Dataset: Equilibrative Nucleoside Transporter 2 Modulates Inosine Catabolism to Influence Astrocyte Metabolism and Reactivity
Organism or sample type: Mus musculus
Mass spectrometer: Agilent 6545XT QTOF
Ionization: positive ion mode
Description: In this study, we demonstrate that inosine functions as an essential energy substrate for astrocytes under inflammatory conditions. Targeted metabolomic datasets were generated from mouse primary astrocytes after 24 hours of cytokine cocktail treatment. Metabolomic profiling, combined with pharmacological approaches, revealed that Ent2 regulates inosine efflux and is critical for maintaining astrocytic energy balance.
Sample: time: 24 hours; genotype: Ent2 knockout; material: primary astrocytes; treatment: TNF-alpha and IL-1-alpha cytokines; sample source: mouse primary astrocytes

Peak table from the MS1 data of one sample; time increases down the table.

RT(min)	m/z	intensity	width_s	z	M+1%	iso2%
6.08	110.071	8.7e2	14	-	-	-
6.08	196.877	6.3e2	9	-	-	-
6.08	212.851	4.7e2	4	-	-	-
6.08	165.054	3.7e2	5	-	-	-
6.09	112.112	1.5e3	5	-	-	-
6.09	429.239	3.1e2	7	-	-	-
6.10	114.103	6.9e2	4	-	-	-
6.10	160.900	5.2e2	7	-	-	-
6.10	98.060	5.0e2	4	-	-	-
6.10	131.128	3.8e2	4	-	-	-
6.11	70.065	1.3e3	6	-	-	-
6.11	112.088	5.9e2	5	-	-	-
6.11	115.086	4.2e2	8	-	-	-
6.11	100.075	3.3e2	3	-	-	-
6.11	133.098	5.0e2	8	-	-	-
6.12	556.135	8.6e2	2	-	-	-
6.12	261.174	3.3e2	6	-	-	-
6.12	337.141	2.9e2	4	-	-	-
6.13	810.134	4.9e2	2	-	-	-
6.13	128.070	4.6e2	32	-	-	-
6.15	506.954	6.8e2	7	-	-	-
6.15	186.078	3.7e2	6	-	-	-
6.15	97.028	3.2e2	5	-	-	-
6.15	550.125	3.0e2	2	-	-	-
6.16	522.929	7.8e2	6	-	-	-
6.16	1097.121	6.3e2	4	-	-	-
6.16	484.115	5.8e2	5	-	-	-
6.16	744.080	1.1e3	3	-	-	-
6.16	935.969	9.7e2	4	2	121	-
6.16	669.076	4.3e2	4	-	-	-
6.16	671.074	3.0e2	2	-	-	-
6.17	307.082	6.8e2	6	-	-	-
6.17	624.316	6.6e2	4	3	106	-
6.17	87.100	5.0e2	4	-	-	-
6.19	258.110	1.4e3	8	-	-	-
6.19	84.045	8.4e2	9	-	-	-
6.19	657.121	4.0e2	7	-	-	-
6.19	689.066	3.5e2	5	-	-	-
6.20	673.094	7.1e2	7	-	-	-
6.20	130.050	6.6e2	6	-	-	-
6.20	359.122	3.7e2	6	-	-	-
6.20	127.074	3.6e2	23	-	-	-
6.20	153.091	3.6e2	13	-	-	-
6.21	375.097	7.3e2	10	-	-	-
6.21	137.096	3.6e2	3	-	-	-
6.21	109.064	4.2e2	7	-	-	-
6.21	139.076	3.7e2	4	-	-	-
6.21	98.060	3.5e2	8	-	-	-
6.21	131.128	3.0e2	3	-	-	-
6.22	144.112	7.2e2	6	-	-	-
6.23	124.086	3.8e2	2	-	-	-
6.24	90.935	5.8e2	16	-	-	-
6.24	99.099	3.4e2	6	-	-	-
6.25	165.054	3.0e2	7	-	-	-
6.26	77.038	5.5e2	382	-	-	-
6.26	117.073	3.0e2	5	-	-	-
6.26	105.953	5.8e2	20	-	-	-
6.26	143.154	4.1e2	7	-	-	-
6.26	183.101	3.0e2	5	-	-	-
6.27	103.955	1.2e3	18	-	-	-
6.27	109.076	4.2e2	81	-	-	-
6.27	263.134	3.7e2	7	-	-	-
6.27	218.859	3.3e2	7	-	-	-
6.29	156.148	4.3e2	85	-	-	-
6.30	196.877	6.6e2	14	-	-	-
6.30	147.169	3.3e2	5	-	-	-
6.31	111.080	4.7e2	4	-	-	-
6.31	437.302	2.8e2	3	-	-	-
6.31	122.097	2.6e2	3	-	-	-
6.32	124.085	3.2e2	2	-	-	-
6.34	521.945	7.9e2	5	-	-	-
6.34	429.238	3.1e2	13	-	-	-
6.34	182.081	2.4e2	5	-	-	-
6.35	505.971	1.0e3	5	-	-	-
6.35	543.927	5.0e2	4	-	-	-
6.36	629.242	5.9e2	5	-	-	-
6.36	484.985	3.4e2	2	-	-	-
6.36	125.071	4.0e2	4	-	-	-
6.37	95.024	6.9e2	7	-	-	-
6.39	79.054	4.1e2	26	-	-	-
6.39	153.091	2.8e2	3	-	-	-
6.41	301.152	9.9e2	8	-	-	-
6.41	147.168	5.5e2	4	-	-	-
6.42	203.222	8.1e2	8	-	-	-
6.42	111.080	5.0e2	9	-	-	-
6.43	113.115	4.4e2	4	-	-	-
6.44	143.154	3.3e2	3	-	-	-
6.45	96.080	6.8e2	85	-	-	-
6.45	399.346	4.5e2	51	-	-	-
6.45	153.138	4.1e2	64	-	-	-
6.45	165.054	3.3e2	21	-	-	-
6.45	142.141	2.8e2	3	-	-	-
6.46	147.113	1.4e3	8	-	-	-
6.46	121.101	4.4e2	72	-	-	-
6.46	102.091	2.8e2	5	-	-	-
6.46	583.932	5.7e2	7	-	-	-
6.46	152.070	3.0e2	9	-	-	-
6.47	84.045	4.4e2	8	-	-	-
6.47	82.998	3.7e2	15	-	-	-
6.47	567.958	3.1e2	4	-	-	-
6.48	98.975	1.4e3	86	-	-	-
6.48	561.951	1.1e3	5	-	-	-
6.48	262.051	3.4e2	3	-	-	-
6.48	155.069	2.4e2	3	-	-	-
6.49	545.976	1.2e3	7	-	-	-
6.49	258.110	3.5e2	7	-	-	-
6.50	128.070	3.4e2	15	-	-	-
6.51	182.079	7.9e2	6	-	-	-
6.51	413.212	7.5e2	7	-	-	-
6.51	185.077	3.2e2	6	-	-	-
6.51	124.085	3.1e2	6	-	-	-
6.51	67.055	3.3e2	6	-	-	-
6.52	144.138	4.7e2	7	-	-	-
6.52	109.064	3.8e2	6	-	-	-
6.52	437.301	2.9e2	3	-	-	-
6.53	140.056	4.8e2	12	-	-	-
6.53	152.070	3.2e2	2	-	-	-
6.54	113.046	5.3e2	18	-	-	-
6.54	128.125	3.1e2	7	-	-	-
6.56	218.859	2.8e2	4	-	-	-
6.56	153.091	3.7e2	28	-	-	-
6.58	320.217	4.9e2	13	-	-	-
6.60	79.054	3.2e2	11	-	-	-
6.60	139.075	4.0e2	18	-	-	-
6.61	176.875	4.8e2	79	-	-	-
6.61	152.070	3.1e2	4	-	-	-
6.62	140.125	3.5e2	6	-	-	-
6.62	234.128	3.4e2	3	-	-	-
6.62	429.238	2.4e2	6	-	-	-
6.63	125.071	3.0e2	11	-	-	-
6.64	101.060	5.0e2	192	-	-	-
6.65	100.075	8.5e2	8	-	-	-
6.65	198.196	7.5e2	66	-	-	-
6.65	141.090	2.7e2	3	-	-	-
6.65	189.133	3.4e2	4	-	-	-
6.67	240.170	4.2e2	6	-	-	-
6.68	437.302	2.8e2	3	-	-	-
6.70	180.904	4.0e2	67	-	-	-
6.70	138.066	6.1e2	82	-	-	-
6.70	109.064	4.5e2	5	-	-	-
6.72	399.346	3.3e2	4	-	-	-
6.74	147.113	1.2e3	6	-	-	-
6.74	103.086	5.0e2	77	-	-	-
6.74	142.142	3.7e2	19	-	-	-
6.75	129.102	8.0e2	7	-	-	-
6.75	132.076	5.6e2	82	-	-	-
6.77	246.181	3.2e2	11	-	-	-
6.79	79.054	3.7e2	3	-	-	-
6.80	160.901	1.2e3	125	-	-	-
6.81	137.096	2.7e2	2	-	-	-
6.81	119.087	2.6e2	6	-	-	-
6.82	109.101	5.5e2	64	-	-	-
6.83	152.070	3.2e2	8	-	-	-
6.84	434.260	4.1e2	10	-	-	-
6.85	113.115	4.8e2	58	-	-	-
6.85	111.080	4.1e2	12	-	-	-
6.85	183.109	3.6e2	4	-	-	-
6.86	55.054	6.8e2	21	-	-	-
6.88	109.064	4.4e2	11	-	-	-
6.88	139.075	3.4e2	12	-	-	-
6.88	165.054	2.7e2	6	-	-	-
6.90	109.101	4.1e2	30	-	-	-
6.91	79.054	3.6e2	12	-	-	-
6.91	262.128	3.4e2	6	-	-	-
6.92	399.346	3.6e2	22	-	-	-
6.93	325.160	4.8e2	6	-	-	-
6.93	84.045	3.2e2	10	-	-	-
6.94	216.226	1.5e3	63	-	-	-
6.95	528.249	3.7e2	4	-	-	-
6.96	250.986	3.3e2	4	-	-	-
6.97	99.099	4.3e2	51	-	-	-
6.98	100.075	1.3e3	7	-	-	-
6.98	124.076	3.6e2	9	-	-	-
6.99	172.181	4.1e2	35	-	-	-
6.99	165.053	2.9e2	5	-	-	-
7.00	117.102	1.1e3	7	-	-	-
7.00	187.143	6.6e2	10	-	-	-
7.00	143.089	4.9e2	8	-	-	-
7.00	725.004	3.6e2	4	3	93	-
7.00	155.069	3.3e2	7	-	-	-
7.02	137.096	3.3e2	3	-	-	-
7.03	153.090	3.4e2	4	-	-	-
7.04	125.071	3.4e2	27	-	-	-
7.05	110.096	8.3e2	84	-	-	-
7.05	82.065	8.1e2	81	-	-	-
7.05	109.064	3.7e2	7	-	-	-
7.05	90.110	3.2e2	9	-	-	-
7.05	128.126	2.9e2	21	-	-	-
7.06	147.169	6.5e2	59	-	-	-
7.07	130.141	7.8e2	63	-	-	-
7.07	199.132	3.3e2	8	-	-	-
7.11	203.222	1.3e3	61	-	-	-
7.13	142.031	9.2e2	23	-	-	-
7.13	230.131	6.4e2	21	-	-	-
7.15	179.128	4.3e2	7	-	-	-
7.15	143.154	4.1e2	59	-	-	-
7.15	152.070	3.0e2	18	-	-	-
7.15	437.097	2.6e2	6	-	-	-
7.16	789.975	3.3e2	6	-	-	-
7.16	111.044	3.1e2	2	-	-	-
7.17	726.507	1.3e3	5	-	-	-
7.17	726.221	1.1e3	4	-	-	-
7.17	1016.705	8.0e2	3	-	-	-
7.17	726.076	4.5e2	4	-	-	-
7.17	790.158	4.1e2	3	-	-	-
7.17	635.820	3.8e2	4	-	-	-
7.17	127.075	3.6e2	8	-	-	-
7.18	726.649	1.1e3	4	-	-	-
7.18	847.256	9.2e2	4	3	77	-
7.18	847.088	7.4e2	4	3	101	-
7.18	726.793	7.2e2	3	-	-	-
7.18	1016.906	5.1e2	3	-	-	-
7.18	635.945	4.1e2	3	-	-	-
7.18	109.064	3.3e2	3	-	-	-
7.18	153.091	3.0e2	10	-	-	-
7.19	726.364	1.3e3	5	-	-	-
7.19	1016.503	6.6e2	4	-	-	-
7.19	635.694	3.8e2	4	-	-	-
7.20	291.184	5.1e2	23	-	-	-
7.20	726.936	3.4e2	4	-	-	-
7.20	176.147	4.2e2	7	-	-	-
7.20	129.101	3.4e2	3	-	-	-
7.20	429.238	2.3e2	4	-	-	-
7.21	244.147	9.7e2	24	-	-	-
7.21	227.186	5.7e2	27	-	-	-
7.21	158.117	4.8e2	8	-	-	-
7.21	155.069	4.1e2	9	-	-	-
7.23	159.168	8.8e2	79	-	-	-
7.24	239.114	5.8e2	12	-	-	-
7.24	174.077	4.1e2	19	-	-	-
7.25	299.189	5.2e2	13	-	-	-
7.25	130.159	4.2e2	76	-	-	-
7.25	165.053	2.7e2	3	-	-	-
7.25	196.876	2.7e2	6	-	-	-
7.27	99.099	3.6e2	19	-	-	-
7.28	109.064	3.1e2	2	-	-	-
7.29	139.075	3.5e2	3	-	-	-
7.30	79.054	3.0e2	5	-	-	-
7.34	122.081	1.3e3	40	-	-	-
7.35	105.954	3.0e2	7	-	-	-
7.35	251.981	2.9e2	7	-	-	-
7.38	127.074	3.3e2	9	-	-	-
7.39	111.080	5.6e2	21	-	-	-
7.39	202.179	5.1e2	110	-	-	-
7.40	128.126	3.0e2	8	-	-	-
7.40	232.165	3.7e2	6	-	-	-
7.41	104.071	9.0e2	33	-	-	-
7.41	109.064	3.7e2	6	-	-	-
7.41	212.095	3.7e2	24	-	-	-
7.42	59.060	6.3e2	84	-	-	-
7.43	706.082	7.4e2	4	-	-	-
7.43	706.369	5.7e2	4	-	-	-
7.43	988.111	4.8e2	3	-	-	-
7.43	79.054	3.4e2	3	-	-	-
7.44	618.198	6.6e2	3	-	-	-
7.44	617.946	5.0e2	5	-	-	-
7.44	823.429	4.5e2	3	3	129	-
7.44	988.313	4.5e2	2	-	-	-
7.44	142.142	4.0e2	19	-	-	-
7.44	617.821	3.8e2	5	-	-	-
7.44	139.075	3.3e2	3	-	-	-
7.45	706.225	8.4e2	3	-	-	-
7.45	705.938	5.5e2	4	-	-	-
7.45	129.101	3.1e2	3	-	-	-
7.45	618.073	6.3e2	5	-	-	-
7.45	823.594	5.9e2	4	-	-	-
7.45	105.954	2.9e2	5	-	-	-
7.46	251.981	2.5e2	2	-	-	-
7.47	122.096	2.8e2	7	-	-	-
7.48	429.239	2.5e2	3	-	-	-
7.49	155.069	2.8e2	2	-	-	-
7.50	125.071	3.9e2	12	-	-	-
7.51	437.097	3.6e2	19	-	-	-
7.51	79.054	2.8e2	5	-	-	-
7.52	153.091	3.2e2	4	-	-	-
7.52	90.110	3.0e2	4	-	-	-
7.53	299.207	6.7e2	10	-	-	-
7.54	139.050	4.2e2	81	-	-	-
7.55	183.101	2.4e2	4	-	-	-
7.55	218.185	5.7e2	18	-	-	-
7.55	91.054	4.7e2	59	-	-	-
7.55	155.070	2.4e2	3	-	-	-
7.56	364.202	3.0e2	3	-	-	-
7.57	623.816	4.7e2	4	-	-	-
7.58	841.750	5.1e2	3	-	-	-
7.58	1026.087	3.2e2	2	-	-	-
7.58	727.079	2.9e2	3	-	-	-
7.59	715.212	1.4e3	4	1	51	-
7.59	624.191	1.4e3	4	-	-	-
7.59	623.941	1.3e3	4	2	43	-
7.59	715.642	1.3e3	4	1	20	-
7.59	720.930	1.3e3	4	-	-	-
7.59	1005.493	1.2e3	3	1	35	-
7.59	735.928	1.2e3	4	-	-	-
7.59	1030.092	1.2e3	3	1	25	-
7.59	1005.694	1.1e3	4	-	-	-
7.59	1030.292	1.1e3	3	-	-	-
7.59	831.417	1.0e3	4	-	-	-
7.59	1029.692	8.5e2	4	-	-	-
7.59	736.356	7.2e2	3	-	-	-
7.59	862.746	6.9e2	3	-	-	-
7.59	718.784	5.9e2	4	-	-	-
7.59	838.079	5.8e2	4	3	96	-
7.59	1246.871	5.7e2	2	2	130	-
7.59	716.073	5.6e2	4	-	-	-
7.59	730.793	5.1e2	4	-	-	-
7.59	1034.690	5.0e2	3	-	-	-
7.59	1013.497	5.0e2	3	-	-	-
7.59	1005.092	4.3e2	2	-	-	-
7.59	1034.491	4.2e2	3	-	-	-
7.59	1029.491	4.1e2	2	-	-	-
7.59	1034.290	4.1e2	3	1	103	-
7.59	869.917	4.0e2	4	-	-	-
7.59	736.498	3.9e2	3	-	-	-
7.59	852.257	3.8e2	2	3	156	-
7.59	739.499	3.6e2	3	-	-	-
7.59	832.754	3.5e2	3	-	-	-
7.59	863.081	3.5e2	2	-	-	-
7.59	855.746	3.3e2	2	-	-	-
7.59	1045.686	3.2e2	2	-	-	-
7.59	854.248	2.7e2	2	-	-	-
7.60	721.359	1.4e3	3	-	-	-
7.60	841.084	1.4e3	4	3	80	-
7.60	858.246	1.2e3	3	3	141	-
7.60	624.318	1.2e3	4	-	-	-
7.60	1029.893	1.2e3	3	-	-	-
7.60	736.072	1.1e3	3	-	-	-
7.60	840.917	1.1e3	3	3	145	-
7.60	713.647	9.5e2	4	-	-	-
7.60	1005.291	9.3e2	4	1	46	-
7.60	1000.693	9.0e2	3	-	-	-
7.60	1241.123	9.0e2	3	-	-	-
7.60	736.214	8.8e2	3	-	-	-
7.60	715.788	8.6e2	4	-	-	-
7.60	721.503	8.6e2	4	-	-	-
7.60	724.789	8.3e2	4	-	-	-
7.60	1006.094	7.9e2	3	-	-	-
7.60	1014.298	7.7e2	3	-	-	-
7.60	1014.097	7.6e2	3	-	-	-
7.60	721.647	7.4e2	3	-	-	-
7.60	1247.120	7.3e2	3	2	85	-
7.60	1009.098	7.2e2	3	-	-	-
7.60	715.931	7.0e2	4	-	-	-
7.60	1008.894	6.5e2	3	1	66	-
7.60	724.931	6.4e2	3	-	-	-
7.60	718.640	6.4e2	3	-	-	-
7.60	1014.499	6.4e2	3	-	-	-
7.60	1009.297	6.4e2	4	-	-	-
7.60	1030.494	6.4e2	3	-	-	-
7.60	731.079	6.2e2	2	-	-	-
7.60	858.079	6.1e2	3	-	-	-
7.60	730.937	6.0e2	3	-	-	-
7.60	1013.697	6.0e2	4	1	90	-
7.60	1013.296	5.7e2	3	-	-	-
7.60	862.581	5.7e2	3	3	88	-
7.60	1013.895	5.5e2	4	-	-	-
7.60	725.076	5.5e2	3	-	-	-
7.60	840.747	5.3e2	2	-	-	-
7.60	720.787	5.2e2	3	-	-	-
7.60	844.749	5.2e2	2	3	97	-
7.60	1009.694	5.2e2	3	-	-	-
7.60	1026.290	5.2e2	3	-	-	-
7.60	715.069	5.0e2	4	-	-	-
7.60	837.912	5.0e2	4	3	153	-
7.60	1018.893	4.9e2	3	-	-	-
7.60	725.219	4.8e2	3	-	-	-
7.60	718.498	4.7e2	3	-	-	-
7.60	1013.096	4.7e2	3	-	-	-
7.60	1035.093	4.7e2	3	-	-	-
7.60	1009.496	4.7e2	3	-	-	-
7.60	859.574	4.5e2	3	-	-	-
7.60	1035.492	4.4e2	3	-	-	-
7.60	1026.691	4.2e2	2	-	-	-
7.60	1018.696	3.8e2	2	-	-	-
7.60	1026.492	3.7e2	3	-	-	-
7.60	844.581	3.6e2	2	3	158	-
7.60	746.925	3.4e2	2	-	-	-
7.60	1034.088	3.0e2	2	-	-	-
7.60	871.244	2.9e2	3	3	188	-
7.60	834.245	1.5e3	4	3	134	-
7.60	624.066	1.4e3	5	2	39	-
7.60	724.644	1.2e3	3	-	-	-
7.60	621.945	1.2e3	4	-	-	-
7.60	832.419	1.1e3	3	-	-	-
7.60	1005.894	9.8e2	4	-	-	-
7.60	735.783	7.9e2	3	-	-	-
7.60	834.079	5.9e2	3	-	-	-
7.60	1034.892	5.7e2	3	-	-	-
7.60	857.266	3.9e2	3	-	-	-
7.60	854.415	3.5e2	2	-	-	-
7.60	258.109	2.7e2	4	-	-	-
7.60	626.690	2.6e2	3	-	-	-
7.61	712.788	7.6e2	5	1	68	-
7.61	1030.691	5.1e2	3	-	-	-
7.61	871.410	3.7e2	2	2	84	-
7.61	626.940	3.5e2	3	-	-	-
7.61	128.070	3.2e2	3	-	-	-
7.61	952.743	3.1e2	6	-	-	-
7.62	724.503	4.9e2	4	-	-	-
7.62	375.097	3.4e2	49	-	-	-
